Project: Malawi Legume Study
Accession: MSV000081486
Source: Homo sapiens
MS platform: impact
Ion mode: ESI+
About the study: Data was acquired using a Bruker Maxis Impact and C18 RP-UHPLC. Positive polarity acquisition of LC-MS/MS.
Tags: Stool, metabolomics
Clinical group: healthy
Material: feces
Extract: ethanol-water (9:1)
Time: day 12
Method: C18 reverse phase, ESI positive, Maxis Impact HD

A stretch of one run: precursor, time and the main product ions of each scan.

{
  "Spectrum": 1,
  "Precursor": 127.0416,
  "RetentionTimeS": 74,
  "Mz": [81.043,84.050,84.965,99.007,102.977,114.078,127.044],
  "abundance": [11,7,41,8,29,10,100]
}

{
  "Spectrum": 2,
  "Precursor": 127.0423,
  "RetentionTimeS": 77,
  "Mz": [82.071,84.966,98.990,100.085,102.975,110.057,116.970,121.992,127.046],
  "abundance": [7,100,5,6,24,6,6,6,67]
}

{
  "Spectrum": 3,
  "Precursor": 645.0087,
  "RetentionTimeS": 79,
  "Mz": [340.875,348.020,429.962,438.898,450.397,504.319,512.448,514.514,533.857,539.065,569.854,589.187,589.321,645.009],
  "abundance": [17,25,16,19,17,23,21,29,18,18,16,18,17,100]
}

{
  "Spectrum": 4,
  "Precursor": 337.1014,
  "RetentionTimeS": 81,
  "Mz": [81.080,146.067,163.011,198.060,209.976,247.938,253.966,281.920,294.239,313.205,316.907,328.152,331.206,335.180],
  "abundance": [76,86,81,97,100,81,68,59,92,70,65,73,65,73]
}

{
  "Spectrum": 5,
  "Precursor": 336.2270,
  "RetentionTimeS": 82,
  "Mz": [101.084,124.117,204.979,219.007,220.146,245.017,246.973,249.064,251.998,264.086,280.122,291.040,295.056,324.850],
  "abundance": [75,55,66,52,70,52,59,55,59,82,55,59,73,100]
}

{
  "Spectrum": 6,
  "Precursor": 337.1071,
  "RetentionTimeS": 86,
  "Mz": [100.064,100.081,164.924,166.128,206.124,209.993,215.049,262.991,283.949,288.036,292.900,303.936,331.223,337.108],
  "abundance": [5,6,5,6,7,5,5,6,5,7,5,6,7,100]
}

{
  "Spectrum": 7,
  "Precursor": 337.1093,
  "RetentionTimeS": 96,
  "Mz": [146.046,179.168,184.009,189.069,206.032,206.122,233.065,243.961,256.050,282.033,324.999,335.063,335.184,337.107],
  "abundance": [9,6,7,7,7,24,8,6,6,10,6,15,7,100]
}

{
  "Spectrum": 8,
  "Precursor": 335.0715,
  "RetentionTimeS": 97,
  "Mz": [170.071,198.009,220.029,236.029,257.055,263.031,265.991,276.030,290.850,294.995,300.055,307.143,307.206,316.712],
  "abundance": [39,39,35,39,41,42,36,50,51,100,56,45,36,61]
}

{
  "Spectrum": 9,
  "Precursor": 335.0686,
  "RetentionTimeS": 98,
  "Mz": [130.070,179.049,260.009,264.018,274.879,276.906,282.025,297.118,300.036,308.091,312.933,331.209,333.201,335.071],
  "abundance": [10,12,12,10,11,12,18,11,12,16,10,11,13,100]
}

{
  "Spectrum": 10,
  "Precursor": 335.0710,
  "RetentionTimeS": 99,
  "Mz": [142.001,143.040,152.045,238.053,245.022,264.944,273.017,282.029,290.924,303.923,320.055,321.934,332.952,335.070],
  "abundance": [9,7,15,7,7,9,7,8,9,9,7,12,9,100]
}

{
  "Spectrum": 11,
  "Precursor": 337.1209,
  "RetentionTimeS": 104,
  "Mz": [102.057,121.070,125.096,158.007,177.055,216.977,224.939,228.134,237.106,259.172,289.191,297.900,309.042,309.130],
  "abundance": [72,100,76,66,69,79,90,79,93,97,79,79,97,66]
}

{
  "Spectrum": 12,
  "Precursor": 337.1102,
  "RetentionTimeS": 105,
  "Mz": [134.951,187.082,189.109,199.010,199.948,204.955,205.074,223.106,248.054,261.022,270.009,317.021,320.271,337.107],
  "abundance": [6,11,7,5,7,7,9,5,14,6,9,5,6,100]
}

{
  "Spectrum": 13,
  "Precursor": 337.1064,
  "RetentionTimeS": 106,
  "Mz": [148.045,156.077,160.917,164.995,183.003,249.058,263.134,266.965,266.991,284.881,308.956,314.916,317.966,337.110],
  "abundance": [8,8,7,9,10,7,6,9,10,8,9,7,8,100]
}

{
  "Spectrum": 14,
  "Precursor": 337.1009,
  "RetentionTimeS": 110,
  "Mz": [84.089,151.012,202.958,204.060,217.020,253.941,299.089,299.999,306.015,314.906,317.970,331.213,333.859,337.106],
  "abundance": [7,7,9,8,10,7,8,8,7,8,8,9,7,100]
}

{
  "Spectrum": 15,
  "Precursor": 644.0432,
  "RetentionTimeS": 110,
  "Mz": [275.853,309.023,366.105,373.012,399.384,426.480,450.467,481.985,497.481,517.898,524.208,540.984,547.485,611.232],
  "abundance": [63,78,78,85,61,61,61,71,59,59,73,61,68,100]
}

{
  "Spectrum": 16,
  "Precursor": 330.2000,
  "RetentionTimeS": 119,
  "Mz": [86.104,98.067,126.057,149.061,156.081,183.156,211.148,225.132,274.158,275.169,290.827,307.050,312.192,330.202],
  "abundance": [58,20,22,16,100,100,58,23,19,16,21,17,23,49]
}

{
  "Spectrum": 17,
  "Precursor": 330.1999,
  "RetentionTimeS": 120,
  "Mz": [86.103,98.068,126.064,139.092,156.082,183.151,184.161,195.117,211.148,225.133,255.145,265.135,274.124,274.160],
  "abundance": [42,18,41,28,100,98,35,33,64,19,22,22,20,72]
}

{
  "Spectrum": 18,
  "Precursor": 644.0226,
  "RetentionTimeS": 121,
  "Mz": [208.977,211.985,297.056,337.110,339.208,388.942,404.364,421.970,434.952,458.946,461.068,471.856,481.072,553.191],
  "abundance": [66,62,87,53,53,55,100,55,55,60,62,57,72,55]
}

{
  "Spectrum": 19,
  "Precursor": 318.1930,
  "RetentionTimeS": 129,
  "Mz": [83.091,85.035,111.088,139.080,144.106,157.092,175.107,220.029,259.121,266.035,270.001,283.164,289.055,318.194],
  "abundance": [8,8,6,5,6,8,9,5,7,13,4,4,3,100]
}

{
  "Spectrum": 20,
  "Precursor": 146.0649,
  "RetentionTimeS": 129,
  "Mz": [97.036,98.981,117.006,118.070,122.024,124.025,127.039,128.058,129.057,146.065],
  "abundance": [7,5,8,4,18,13,4,16,6,100]
}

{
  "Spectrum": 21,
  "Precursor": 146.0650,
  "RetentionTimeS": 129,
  "Mz": [85.971,109.044,116.009,117.062,122.025,127.045,127.082,128.057,129.048,130.070,131.002,142.031,146.065],
  "abundance": [3,3,3,5,12,2,3,11,3,2,3,3,100]
}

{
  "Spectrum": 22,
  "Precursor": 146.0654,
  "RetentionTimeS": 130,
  "Mz": [104.016,118.063,124.027,128.055,128.957,132.031,143.031,146.065],
  "abundance": [4,4,10,32,5,5,5,100]
}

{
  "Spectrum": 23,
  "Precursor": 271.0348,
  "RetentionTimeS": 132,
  "Mz": [92.056,108.051,156.016,157.018,271.035],
  "abundance": [13,17,100,6,52]
}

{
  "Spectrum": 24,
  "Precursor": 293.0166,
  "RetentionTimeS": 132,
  "Mz": [122.028,123.050,133.003,134.018,138.113,139.044,149.063,153.063,163.015,240.054,253.017,275.084,277.094,293.017],
  "abundance": [9,18,7,7,7,47,17,9,9,8,7,8,7,100]
}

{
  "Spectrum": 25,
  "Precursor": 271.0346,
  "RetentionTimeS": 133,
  "Mz": [92.056,108.051,156.017,157.019,271.034],
  "abundance": [9,14,100,7,51]
}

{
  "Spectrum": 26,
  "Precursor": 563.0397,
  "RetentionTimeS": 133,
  "Mz": [156.016,271.036,293.017,294.014,295.014,311.024,334.042],
  "abundance": [5,11,100,16,8,6,4]
}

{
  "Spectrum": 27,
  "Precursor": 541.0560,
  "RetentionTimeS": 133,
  "Mz": [156.017,157.020,271.035,272.036,273.026],
  "abundance": [37,5,100,13,6]
}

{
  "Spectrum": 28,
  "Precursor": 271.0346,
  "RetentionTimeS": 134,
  "Mz": [92.057,108.051,116.034,156.016,157.019,271.035],
  "abundance": [11,12,5,100,7,50]
}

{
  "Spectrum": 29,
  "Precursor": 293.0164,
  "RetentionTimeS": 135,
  "Mz": [101.031,115.980,116.935,128.119,138.072,139.046,141.048,192.996,202.062,248.051,251.147,271.037,291.148,293.017],
  "abundance": [4,6,4,6,6,10,4,6,5,6,4,5,7,100]
}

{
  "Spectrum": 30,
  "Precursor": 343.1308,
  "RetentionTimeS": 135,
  "Mz": [116.030,130.143,159.881,170.123,181.128,191.001,204.897,298.853,300.922,310.702,315.074,320.003,322.670,343.132],
  "abundance": [8,10,11,8,9,9,9,8,8,8,10,8,9,100]
}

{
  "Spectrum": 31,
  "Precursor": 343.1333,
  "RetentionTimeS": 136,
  "Mz": [98.982,147.071,165.108,209.048,213.069,237.089,254.037,260.992,273.038,284.019,288.958,295.087,335.246,343.129],
  "abundance": [6,8,7,7,6,11,7,6,9,6,7,6,6,100]
}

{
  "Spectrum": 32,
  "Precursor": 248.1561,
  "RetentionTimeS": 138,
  "Mz": [84.087,107.057,112.121,129.147,155.124,177.012,189.962,201.254,211.093,225.095,226.092,227.150,229.206,248.156],
  "abundance": [15,17,9,13,33,10,11,9,9,100,9,15,29,40]
}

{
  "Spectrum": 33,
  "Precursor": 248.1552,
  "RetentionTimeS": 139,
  "Mz": [112.119,119.079,120.070,129.145,147.116,155.123,172.151,207.083,207.763,212.184,225.094,229.205,230.204,248.154],
  "abundance": [10,7,10,8,8,27,9,7,7,7,100,37,10,50]
}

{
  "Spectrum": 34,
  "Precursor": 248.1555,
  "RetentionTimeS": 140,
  "Mz": [84.090,112.119,120.059,129.142,147.051,155.121,167.089,197.123,210.076,225.095,226.097,229.205,240.146,248.157],
  "abundance": [12,12,12,8,9,13,7,6,7,100,6,38,10,96]
}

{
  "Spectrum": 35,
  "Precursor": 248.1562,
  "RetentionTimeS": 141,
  "Mz": [112.119,113.078,118.093,129.146,155.122,156.122,182.076,203.225,210.068,225.094,226.096,227.152,229.207,248.156],
  "abundance": [14,9,7,8,14,6,6,6,6,80,23,9,57,100]
}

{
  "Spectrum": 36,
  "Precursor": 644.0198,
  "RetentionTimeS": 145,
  "Mz": [268.982,303.050,321.041,335.972,388.355,400.074,477.933,503.582,532.832,556.857,570.173,586.587,641.010,644.013],
  "abundance": [7,8,7,8,9,8,10,9,8,9,8,9,9,100]
}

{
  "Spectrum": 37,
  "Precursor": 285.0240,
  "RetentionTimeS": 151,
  "Mz": [92.056,93.061,107.987,108.052,128.897,130.024,156.016,157.021,256.119,266.735,281.937,285.024],
  "abundance": [26,7,5,19,4,14,100,20,4,4,7,47]
}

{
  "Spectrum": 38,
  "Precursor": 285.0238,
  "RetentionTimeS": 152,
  "Mz": [92.057,108.049,130.020,156.016,157.019,285.026],
  "abundance": [21,17,5,100,9,44]
}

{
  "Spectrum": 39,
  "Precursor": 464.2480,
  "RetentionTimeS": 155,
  "Mz": [127.022,133.107,215.097,261.070,275.955,295.998,329.133,344.018,345.107,348.187,387.663,432.212,462.723,464.246],
  "abundance": [9,8,9,8,10,8,8,9,11,11,8,9,12,100]
}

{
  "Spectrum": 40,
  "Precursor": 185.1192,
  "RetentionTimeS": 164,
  "Mz": [84.965,98.981,101.952,107.061,117.006,119.953,128.979,144.996,160.981,176.991,181.951,185.119],
  "abundance": [19,9,6,8,7,6,8,8,10,7,6,100]
}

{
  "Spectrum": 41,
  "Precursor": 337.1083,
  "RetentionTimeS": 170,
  "Mz": [185.017,223.876,232.930,233.165,240.909,247.905,248.993,253.142,255.065,280.894,310.914,332.917,335.029,337.108],
  "abundance": [8,9,8,19,11,10,8,8,17,9,9,8,12,100]
}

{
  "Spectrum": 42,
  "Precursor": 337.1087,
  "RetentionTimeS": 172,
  "Mz": [137.090,177.010,181.891,211.023,228.105,249.110,254.028,255.088,279.117,288.025,318.099,328.169,332.178,337.105],
  "abundance": [10,10,9,9,12,13,11,10,11,10,11,17,10,100]
}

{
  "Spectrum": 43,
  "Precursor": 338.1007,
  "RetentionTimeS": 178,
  "Mz": [163.051,166.056,195.046,195.093,208.115,216.982,221.099,249.273,250.900,256.993,268.095,269.979,326.044,331.219],
  "abundance": [75,50,63,85,60,100,60,69,50,54,67,69,63,75]
}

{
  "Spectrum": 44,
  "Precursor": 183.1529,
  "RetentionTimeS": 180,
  "Mz": [77.017,84.960,113.969,131.961,134.030,141.963,142.960,149.996,155.856,156.144,159.940,159.978,173.080,183.151],
  "abundance": [10,9,10,9,9,21,12,16,14,100,10,30,11,36]
}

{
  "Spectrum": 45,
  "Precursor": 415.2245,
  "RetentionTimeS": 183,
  "Mz": [85.033,99.995,137.064,180.108,186.093,220.138,237.165,250.149,267.172,301.152,315.942,377.022,393.107,415.227],
  "abundance": [5,5,11,6,6,21,15,18,14,5,5,5,5,100]
}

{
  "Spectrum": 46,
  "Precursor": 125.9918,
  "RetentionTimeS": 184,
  "Mz": [84.967,102.978],
  "abundance": [100,24]
}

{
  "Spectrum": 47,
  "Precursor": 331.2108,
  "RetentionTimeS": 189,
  "Mz": [93.077,123.094,123.126,167.080,201.014,240.893,247.043,249.069,291.053,308.170,308.917,319.020,329.179,331.214],
  "abundance": [9,9,7,10,7,10,9,8,13,7,8,7,11,100]
}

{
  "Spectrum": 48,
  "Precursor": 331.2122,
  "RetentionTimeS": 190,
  "Mz": [110.077,149.065,153.009,167.053,187.040,225.947,268.946,270.081,270.918,298.163,310.306,321.965,329.192,331.208],
  "abundance": [9,9,12,10,11,10,8,8,8,9,11,9,15,100]
}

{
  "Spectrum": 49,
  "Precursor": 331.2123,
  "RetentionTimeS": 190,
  "Mz": [84.062,137.065,149.063,181.064,184.117,221.937,238.987,272.025,290.078,311.962,315.024,319.886,329.204,331.208],
  "abundance": [8,16,27,8,8,9,10,11,9,9,8,10,33,100]
}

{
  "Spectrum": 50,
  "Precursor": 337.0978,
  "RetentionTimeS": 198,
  "Mz": [130.029,191.061,207.035,261.943,278.120,285.123,286.125,295.905,303.134,304.141,307.937,311.000,327.091,333.229],
  "abundance": [42,34,31,36,32,100,34,37,31,59,34,39,45,40]
}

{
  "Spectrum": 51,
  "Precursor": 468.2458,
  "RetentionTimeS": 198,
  "Mz": [126.059,158.973,164.079,211.126,224.134,285.168,343.170,344.175,345.179,346.043,403.879,428.504,465.195,468.249],
  "abundance": [13,14,12,13,12,26,31,100,18,16,12,11,13,84]
}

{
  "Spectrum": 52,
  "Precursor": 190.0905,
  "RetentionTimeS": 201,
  "Mz": [130.071,172.079,190.092],
  "abundance": [100,21,57]
}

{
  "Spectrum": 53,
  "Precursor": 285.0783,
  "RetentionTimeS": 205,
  "Mz": [101.065,135.034,143.078,162.015,168.058,196.048,224.054,237.134,242.062,260.012,261.247,268.089,270.055,285.079],
  "abundance": [4,3,3,4,4,4,5,4,9,3,5,3,12,100]
}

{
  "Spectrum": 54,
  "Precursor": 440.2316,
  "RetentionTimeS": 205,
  "Mz": [85.036,130.073,163.159,181.165,277.967,283.191,292.046,301.178,342.276,346.964,360.272,361.278,362.278,416.652],
  "abundance": [33,7,8,9,7,8,7,8,9,8,100,41,12,7]
}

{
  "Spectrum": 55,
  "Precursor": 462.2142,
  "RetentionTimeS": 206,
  "Mz": [123.087,129.114,198.976,211.091,212.080,220.972,239.167,275.123,323.186,336.053,346.848,358.388,382.257,462.211],
  "abundance": [12,12,12,11,10,10,15,10,100,12,10,10,54,31]
}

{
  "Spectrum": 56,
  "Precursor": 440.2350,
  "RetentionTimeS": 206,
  "Mz": [85.034,97.109,144.109,163.151,181.168,274.121,303.044,342.265,360.275,361.245,361.276,362.281,367.031,369.197],
  "abundance": [9,8,8,7,7,6,6,7,100,12,46,11,7,8]
}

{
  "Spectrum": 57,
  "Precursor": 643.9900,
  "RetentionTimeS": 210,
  "Mz": [239.235,282.956,318.099,467.046,479.069,496.456,498.245,547.502,549.207,549.796,555.440,583.933,620.981,625.664],
  "abundance": [59,53,54,54,61,100,54,58,75,58,54,58,59,71]
}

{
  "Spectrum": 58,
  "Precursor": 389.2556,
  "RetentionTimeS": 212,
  "Mz": [84.089,103.046,221.062,238.939,248.016,280.031,286.032,306.002,328.296,337.013,343.654,370.414,373.159,389.254],
  "abundance": [7,6,15,8,7,7,7,8,7,7,7,7,8,100]
}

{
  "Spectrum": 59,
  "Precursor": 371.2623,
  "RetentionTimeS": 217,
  "Mz": [138.048,161.141,175.128,239.191,265.115,275.201,285.944,287.997,315.097,320.167,353.226,353.252,358.014,371.259],
  "abundance": [40,46,38,40,64,44,39,39,40,41,80,100,61,73]
}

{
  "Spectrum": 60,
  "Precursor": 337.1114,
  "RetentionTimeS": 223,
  "Mz": [84.967,117.095,163.128,166.005,182.027,215.044,243.054,268.087,275.207,278.970,314.169,318.182,321.169,324.106],
  "abundance": [65,82,88,85,100,100,68,79,100,65,100,82,65,71]
}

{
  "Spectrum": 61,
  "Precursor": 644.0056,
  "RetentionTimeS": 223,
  "Mz": [312.965,392.133,442.420,475.041,487.147,518.201,521.240,572.261,572.335,579.897,596.103,602.042,641.121,644.010],
  "abundance": [8,11,9,11,10,9,11,10,9,9,11,10,9,100]
}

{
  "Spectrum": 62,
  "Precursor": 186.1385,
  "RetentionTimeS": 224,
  "Mz": [75.035,78.003,84.973,93.043,97.039,99.994,107.056,145.113,163.118,164.125,171.032,180.020,180.110,181.127],
  "abundance": [10,10,9,9,9,10,9,16,100,16,10,12,10,72]
}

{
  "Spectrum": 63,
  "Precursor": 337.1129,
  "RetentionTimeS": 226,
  "Mz": [164.079,178.099,179.018,220.949,250.956,252.052,278.229,292.143,303.145,320.050,321.069,328.930,331.220,337.108],
  "abundance": [6,9,11,6,7,7,6,6,5,6,7,7,9,100]
}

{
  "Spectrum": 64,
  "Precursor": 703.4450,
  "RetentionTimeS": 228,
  "Mz": [116.114,127.083,158.123,159.126,233.157,234.169,345.377,522.344,540.353,541.354,558.366,559.361,578.274,601.975],
  "abundance": [17,21,96,14,20,9,9,27,39,9,100,40,13,9]
}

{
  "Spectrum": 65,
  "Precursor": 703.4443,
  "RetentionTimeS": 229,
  "Mz": [116.079,116.113,117.115,123.085,127.082,158.122,159.129,522.346,540.358,541.348,558.287,558.371,559.366,644.016],
  "abundance": [19,26,14,13,15,100,25,18,30,14,12,86,17,20]
}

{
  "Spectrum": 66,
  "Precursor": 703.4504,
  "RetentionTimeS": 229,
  "Mz": [117.075,127.082,158.122,159.128,365.217,478.852,522.351,528.348,540.354,558.359,559.368,576.783,644.017,703.442],
  "abundance": [6,15,100,11,7,7,18,7,17,86,36,7,33,7]
}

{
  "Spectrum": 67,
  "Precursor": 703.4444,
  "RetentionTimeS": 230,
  "Mz": [101.069,116.076,116.116,123.086,158.121,159.129,522.342,540.351,558.363,559.358,560.374,634.641,644.010,703.439],
  "abundance": [10,9,12,11,100,21,21,10,97,27,19,11,39,15]
}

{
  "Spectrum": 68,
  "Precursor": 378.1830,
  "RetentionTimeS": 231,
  "Mz": [135.981,162.090,271.053,276.905,296.131,298.110,305.160,331.219,332.227,345.054,355.217,364.953,371.178,378.180],
  "abundance": [11,10,10,10,11,11,19,17,12,11,12,9,12,100]
}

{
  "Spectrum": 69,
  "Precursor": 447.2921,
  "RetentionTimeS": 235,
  "Mz": [115.964,132.080,141.173,177.036,302.864,313.105,320.180,357.237,367.176,380.225,385.653,402.485,404.332,447.297],
  "abundance": [4,5,5,4,4,5,4,4,7,5,5,6,5,100]
}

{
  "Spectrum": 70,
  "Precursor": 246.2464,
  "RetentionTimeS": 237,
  "Mz": [81.041,88.083,102.102,106.094,112.115,124.117,175.884,181.002,212.133,215.108,224.143,224.974,228.234,246.248],
  "abundance": [4,5,4,9,5,4,5,4,4,5,9,5,12,100]
}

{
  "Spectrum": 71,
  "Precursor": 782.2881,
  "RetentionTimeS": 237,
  "Mz": [110.987,196.208,226.085,297.123,440.001,450.236,479.254,579.444,582.248,583.193,583.242,584.266,764.278,782.294],
  "abundance": [7,7,8,11,7,8,9,7,100,7,14,14,17,9]
}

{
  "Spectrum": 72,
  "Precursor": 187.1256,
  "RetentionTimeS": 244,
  "Mz": [74.960,144.997,146.069,151.124,154.080,163.006,163.946,165.075,174.082,175.024,181.135,181.949,182.137,187.126],
  "abundance": [6,4,7,4,5,11,6,5,9,7,6,6,5,100]
}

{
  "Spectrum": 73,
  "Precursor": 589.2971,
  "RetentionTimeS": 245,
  "Mz": [211.123,333.187,343.167,344.174,348.216,406.220,422.241,462.202,464.218,465.225,466.225,586.274,587.285,589.303],
  "abundance": [11,19,43,17,19,22,13,13,55,48,21,12,57,100]
}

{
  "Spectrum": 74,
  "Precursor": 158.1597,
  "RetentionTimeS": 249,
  "Mz": [102.098,107.001,114.979,115.957,125.010,135.953,136.989,158.159],
  "abundance": [20,5,6,5,15,7,7,100]
}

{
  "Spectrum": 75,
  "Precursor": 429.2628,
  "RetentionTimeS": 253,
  "Mz": [149.033,185.076,217.163,241.063,252.107,272.867,298.159,355.272,373.877,381.453,426.268,426.762,427.243,429.268],
  "abundance": [3,4,4,4,5,6,4,4,4,4,4,13,6,100]
}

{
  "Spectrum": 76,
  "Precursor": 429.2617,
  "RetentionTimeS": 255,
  "Mz": [188.084,200.120,248.110,254.056,255.109,280.901,283.125,291.944,300.066,315.864,345.083,379.198,427.304,429.267],
  "abundance": [6,5,9,5,5,5,7,5,5,6,6,6,5,100]
}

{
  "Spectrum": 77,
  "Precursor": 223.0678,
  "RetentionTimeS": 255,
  "Mz": [113.965,137.091,159.975,167.036,172.962,177.984,178.989,191.004,191.975,198.948,207.042,209.016,214.979,223.067],
  "abundance": [26,29,26,27,38,23,38,26,27,27,62,59,26,100]
}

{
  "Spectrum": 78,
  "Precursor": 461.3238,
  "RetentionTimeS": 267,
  "Mz": [164.078,178.025,197.133,237.028,249.254,266.999,347.059,401.152,402.483,407.093,431.311,442.477,459.206,461.322],
  "abundance": [8,7,8,10,10,12,11,8,12,8,7,7,8,100]
}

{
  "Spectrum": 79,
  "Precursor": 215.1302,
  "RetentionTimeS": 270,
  "Mz": [105.062,106.057,118.058,142.035,148.033,155.081,156.041,157.059,159.086,176.047,177.092,183.076,202.127,203.131],
  "abundance": [100,9,6,7,8,10,7,8,10,8,8,9,24,9]
}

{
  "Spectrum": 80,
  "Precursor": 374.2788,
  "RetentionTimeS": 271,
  "Mz": [145.106,159.121,185.137,199.152,213.168,227.182,239.183,245.157,254.206,337.255,355.265,356.268,357.273,374.279],
  "abundance": [6,5,5,6,6,5,11,7,7,6,100,29,4,11]
}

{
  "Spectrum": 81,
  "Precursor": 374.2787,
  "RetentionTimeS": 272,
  "Mz": [145.106,159.122,199.153,213.167,227.183,239.183,245.156,254.206,337.254,355.265,356.268,374.279],
  "abundance": [6,5,5,5,5,9,7,5,5,100,28,8]
}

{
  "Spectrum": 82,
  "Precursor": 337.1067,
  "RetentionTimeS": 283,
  "Mz": [147.123,178.900,180.104,189.924,195.019,216.958,241.060,292.908,297.105,312.896,316.142,324.133,331.077,337.105],
  "abundance": [6,10,10,6,6,7,7,7,10,8,10,7,8,100]
}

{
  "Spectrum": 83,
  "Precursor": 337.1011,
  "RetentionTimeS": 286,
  "Mz": [245.041,265.970,277.965,279.135,282.083,288.125,290.200,290.728,293.072,310.980,316.168,330.922,331.221,334.977],
  "abundance": [70,70,57,70,57,63,61,63,65,100,59,61,74,57]
}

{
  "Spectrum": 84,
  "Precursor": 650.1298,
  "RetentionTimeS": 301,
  "Mz": [276.091,277.099,292.113,346.036,348.030,350.038,437.195,454.088,455.090,456.091,457.089,458.082,648.139,650.134],
  "abundance": [18,18,17,36,31,23,22,100,34,75,22,23,72,68]
}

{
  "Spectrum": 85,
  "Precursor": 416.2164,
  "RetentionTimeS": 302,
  "Mz": [119.091,120.095,135.087],
  "abundance": [100,11,14]
}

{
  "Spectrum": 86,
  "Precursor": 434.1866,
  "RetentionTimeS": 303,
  "Mz": [119.091,120.095,135.086,166.043,175.050,203.027,233.077,300.115,301.115,367.151,367.652,368.155,415.210,434.188],
  "abundance": [100,6,28,10,13,5,10,55,5,47,18,6,21,7]
}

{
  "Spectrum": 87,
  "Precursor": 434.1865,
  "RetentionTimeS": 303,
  "Mz": [107.092,119.092,120.094,129.062,135.085,175.052,281.143,300.115,303.122,367.152,367.654,415.210,416.221,434.190],
  "abundance": [7,100,9,7,31,8,10,29,9,40,7,24,8,10]
}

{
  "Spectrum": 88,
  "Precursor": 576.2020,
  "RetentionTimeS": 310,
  "Mz": [225.050,247.013,300.144,326.096,331.091,387.156,388.155,389.151,449.255,505.525,556.187,558.188,574.206,576.200],
  "abundance": [17,14,16,12,23,86,26,43,17,16,38,20,50,100]
}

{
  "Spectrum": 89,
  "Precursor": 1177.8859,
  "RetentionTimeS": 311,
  "Mz": [357.281,358.284,359.287,375.291,376.292,785.590,786.592,787.602],
  "abundance": [100,24,5,11,4,27,16,5]
}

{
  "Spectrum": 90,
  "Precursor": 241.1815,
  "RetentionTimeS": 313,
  "Mz": [114.953,128.988,133.074,207.097,219.131,221.073,229.149,231.163,236.952,241.182],
  "abundance": [2,2,4,2,2,2,5,6,5,100]
}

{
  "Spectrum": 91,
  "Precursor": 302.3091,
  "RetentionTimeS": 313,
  "Mz": [117.003,152.959,159.119,197.108,201.140,230.845,240.236,243.941,256.960,258.060,281.079,282.281,290.070,302.309],
  "abundance": [6,5,4,5,6,11,5,7,6,5,6,6,7,100]
}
